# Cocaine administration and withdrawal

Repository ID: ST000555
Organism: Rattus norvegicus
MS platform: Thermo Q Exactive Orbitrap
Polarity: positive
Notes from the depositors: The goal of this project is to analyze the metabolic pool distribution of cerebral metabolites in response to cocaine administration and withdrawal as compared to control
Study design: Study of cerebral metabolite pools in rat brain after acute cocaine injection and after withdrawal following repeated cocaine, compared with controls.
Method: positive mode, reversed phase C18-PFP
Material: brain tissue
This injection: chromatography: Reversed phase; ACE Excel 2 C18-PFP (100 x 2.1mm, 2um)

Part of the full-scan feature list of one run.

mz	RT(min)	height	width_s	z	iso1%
472.0	0.68	3.5e4	3	-	-
338.0	0.68	3.4e4	2	-	-
319.2	0.68	2.7e4	6	-	-
464.9	0.69	1.0e5	2	-	-
458.6	0.69	6.7e4	2	-	-
481.9	0.69	6.5e4	2	-	-
202.1	0.69	6.0e4	3	-	-
268.1	0.69	5.9e4	2	-	-
247.2	0.69	4.7e4	4	-	-
345.0	0.69	3.6e4	4	-	-
432.8	0.69	2.6e4	3	-	-
197.0	0.70	1.2e5	3	-	-
159.1	0.70	7.8e4	2	1	16
376.7	0.70	7.7e4	2	-	-
353.0	0.70	7.4e4	3	-	-
261.1	0.70	5.6e4	3	-	-
359.0	0.70	4.4e4	3	-	-
201.3	0.70	3.5e4	2	-	-
620.7	0.70	2.7e4	1	-	-
233.1	0.70	2.7e4	3	-	-
522.7	0.71	6.6e4	2	-	-
490.0	0.71	5.8e4	2	-	-
432.0	0.71	4.7e4	2	-	-
620.3	0.71	4.4e4	3	-	-
774.5	0.71	4.3e4	3	-	-
221.4	0.71	3.7e4	2	-	-
304.3	0.71	3.2e4	2	-	-
511.8	0.71	3.1e4	3	-	-
528.9	0.71	2.6e4	3	-	-
131.1	0.71	1.1e5	6	-	-
782.0	0.71	1.0e5	2	-	-
283.0	0.71	8.3e4	2	-	-
796.8	0.71	6.8e4	2	-	-
182.0	0.71	5.5e4	14	-	-
455.0	0.71	4.7e4	3	-	-
422.9	0.71	3.3e4	3	-	-
612.7	0.71	3.1e4	3	-	-
879.6	0.71	2.9e4	2	-	-
702.8	0.71	2.8e4	2	1	28
194.9	0.72	6.6e4	4	-	-
196.0	0.72	5.9e4	2	-	-
666.8	0.72	5.3e4	2	1	18
446.0	0.72	4.6e4	2	1	48
264.8	0.72	4.5e4	3	-	-
434.7	0.72	4.2e4	2	-	-
787.6	0.72	3.6e4	2	-	-
954.1	0.72	3.3e4	4	-	-
796.0	0.72	3.2e4	3	-	-
284.1	0.72	3.0e4	4	-	-
328.1	0.73	6.2e4	3	-	-
699.0	0.73	4.6e4	3	-	-
701.8	0.73	1.2e5	3	-	-
213.9	0.73	9.6e4	2	-	-
799.1	0.73	7.9e4	2	-	-
503.8	0.73	7.8e4	2	-	-
212.9	0.73	4.3e4	3	-	-
457.1	0.73	3.9e4	3	-	-
643.6	0.73	3.3e4	2	1	43
177.0	0.74	1.1e5	2	-	-
288.0	0.74	8.9e4	2	-	-
336.9	0.74	7.7e4	2	-	-
944.9	0.74	4.2e4	4	1	58
555.4	0.74	3.8e4	2	-	-
295.9	0.74	2.7e4	4	-	-
303.0	0.75	6.8e4	2	-	-
219.1	0.75	3.3e4	5	-	-
206.7	0.75	3.2e4	3	-	-
970.5	0.75	2.6e4	4	-	-
846.7	0.75	5.2e4	3	1	42
619.9	0.75	4.0e4	2	1	24
863.9	0.75	3.2e4	2	1	39
961.4	0.75	3.1e4	2	-	-
676.9	0.76	7.2e4	5	1	28
238.1	0.77	5.7e4	8	-	-
223.1	0.77	4.1e4	7	-	-
604.9	0.77	2.7e4	5	-	-
266.1	0.77	6.1e4	2	-	-
235.2	0.77	5.8e4	2	-	-
189.1	0.77	4.1e4	7	-	-
109.2	0.77	4.0e4	3	-	-
472.1	0.77	3.1e4	5	-	-
450.6	0.77	3.1e4	2	-	-
426.9	0.78	7.6e4	2	-	-
606.2	0.78	6.8e4	2	-	-
369.7	0.78	4.8e4	2	-	-
525.1	0.78	4.0e4	2	-	-
217.2	0.78	3.4e4	2	-	-
311.2	0.78	3.1e4	4	-	-
113.1	0.78	2.9e4	16	-	-
856.6	0.79	1.0e5	3	1	20
775.7	0.79	7.6e4	3	1	27
171.1	0.79	6.8e4	4	-	-
525.8	0.79	5.8e4	3	1	38
428.8	0.79	4.6e4	2	1	21
508.2	0.79	4.5e4	2	-	-
172.2	0.79	2.8e4	10	-	-
758.0	0.80	5.5e4	3	-	-
428.1	0.80	3.5e4	2	-	-
503.9	0.81	7.9e4	5	-	-
203.1	0.81	7.2e4	2	-	-
